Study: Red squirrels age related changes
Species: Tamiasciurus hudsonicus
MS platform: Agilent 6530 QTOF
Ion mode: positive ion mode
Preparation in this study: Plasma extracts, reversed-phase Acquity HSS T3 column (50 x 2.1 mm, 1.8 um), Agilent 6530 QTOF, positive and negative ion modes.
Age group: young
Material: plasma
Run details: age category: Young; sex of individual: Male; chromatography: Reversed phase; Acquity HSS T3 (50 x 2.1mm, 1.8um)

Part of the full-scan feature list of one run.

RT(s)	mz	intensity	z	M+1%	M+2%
889	213.147	2.8e4	-	-	-
891	192.139	1.3e5	1	14	-
891	214.122	3.5e4	1	15	2
906	239.126	4.9e4	1	13	-
906	199.133	2.3e4	1	12	-
907	363.228	2.9e4	1	24	5
913	230.096	3.7e4	1	14	5
913	548.316	4.3e4	1	34	11
913	301.217	2.8e4	1	25	5
913	253.142	2.6e4	1	15	-
920	362.255	1.5e5	1	20	3
926	158.154	4.2e4	1	12	-
943	179.107	5.1e4	1	12	2
946	377.244	2.4e4	1	27	6
956	277.142	2.3e4	1	17	-
960	266.174	6.0e4	1	16	2
960	244.192	4.8e4	1	14	2
960	226.181	3.3e4	1	15	-
979	228.196	3.5e4	1	14	2
979	282.205	3.2e4	1	18	-
988	301.217	5.6e4	1	21	4
988	230.096	4.4e4	1	12	5
988	530.306	3.7e4	1	36	10
991	281.212	3.0e4	1	21	-
991	479.228	2.6e4	1	26	-
994	277.180	6.1e4	1	19	-
994	299.163	3.1e4	1	20	-
997	141.959	4.2e4	-	-	-
998	409.163	4.9e4	1	25	5
998	387.181	3.0e4	1	26	-
1009	175.112	7.2e4	1	13	1
1017	353.231	2.9e4	1	21	4
1020	367.174	4.8e4	1	20	-
1033	353.231	2.3e4	-	-	-
1048	333.170	2.2e4	1	20	-
1052	167.070	3.2e4	1	12	3
1052	195.102	2.7e5	1	12	1
1057	386.290	2.3e4	1	26	6
1058	390.286	1.5e5	1	22	4
1058	311.220	2.6e4	-	-	-
1061	517.245	2.1e4	1	30	-
1067	273.148	2.9e4	1	21	-
1072	357.205	3.3e4	1	23	-
1081	529.314	2.2e4	1	36	9
1082	815.335	3.9e4	2	49	-
1082	815.084	3.8e4	2	82	-
1082	814.835	2.2e4	-	-	-
1089	239.162	4.6e4	1	14	-
1098	357.205	3.5e4	1	25	-
1099	337.106	3.0e4	1	21	-
1100	239.163	2.4e4	1	15	-
1101	301.217	6.0e4	1	23	4
1101	333.243	3.7e4	1	23	-
1105	616.178	9.0e5	1	41	9
1105	684.165	6.3e4	1	41	10
1105	614.182	5.0e4	1	40	-
1105	674.136	2.7e4	1	40	41
1109	554.247	4.0e4	1	32	-
1110	498.290	2.4e5	1	30	9
1110	480.279	1.2e5	1	30	10
1110	538.282	1.1e5	1	32	11
1110	462.268	5.1e4	1	30	10
1110	533.327	4.0e4	1	31	-
1110	516.300	3.6e4	1	32	13
1113	357.205	3.8e4	1	22	-
1113	335.223	2.6e4	1	23	-
1115	454.245	8.7e4	1	25	-
1115	313.093	2.9e4	1	19	-
1115	238.088	2.1e4	2	28	-
1115	459.201	2.1e5	1	25	5
1115	437.207	1.5e5	1	24	5
1115	137.060	1.1e5	1	9	1
1115	415.213	8.9e4	1	25	5
1115	261.186	2.7e4	1	19	-
1116	404.302	4.9e4	1	22	4
1116	432.240	4.0e4	1	29	5
1116	302.216	3.5e4	1	23	7
1126	477.300	4.5e4	1	26	10
1133	357.204	4.4e4	1	21	-
1137	84.960	3.3e4	-	-	-
1141	580.371	1.4e5	1	29	7
1141	249.183	3.5e4	1	15	-
1142	477.301	3.7e4	1	25	-
1146	357.205	3.4e4	-	-	-
1154	357.204	5.7e4	1	23	-
1157	249.183	3.0e4	1	16	-
1165	439.234	5.9e4	-	-	-
1165	137.060	5.7e4	1	10	2
1165	456.260	4.2e4	1	27	-
1165	263.201	2.3e4	1	21	-
1165	239.095	2.1e4	2	28	-
1166	418.318	4.9e5	1	24	4
1166	461.216	1.5e5	1	25	5
1166	400.307	2.4e4	1	27	6
1168	299.202	1.7e5	1	23	-
1170	335.222	4.9e4	1	22	-
1170	357.205	2.7e4	1	22	-
1175	359.220	5.5e4	1	22	5
1175	301.217	5.0e4	1	23	-
1178	303.158	2.3e4	1	18	-
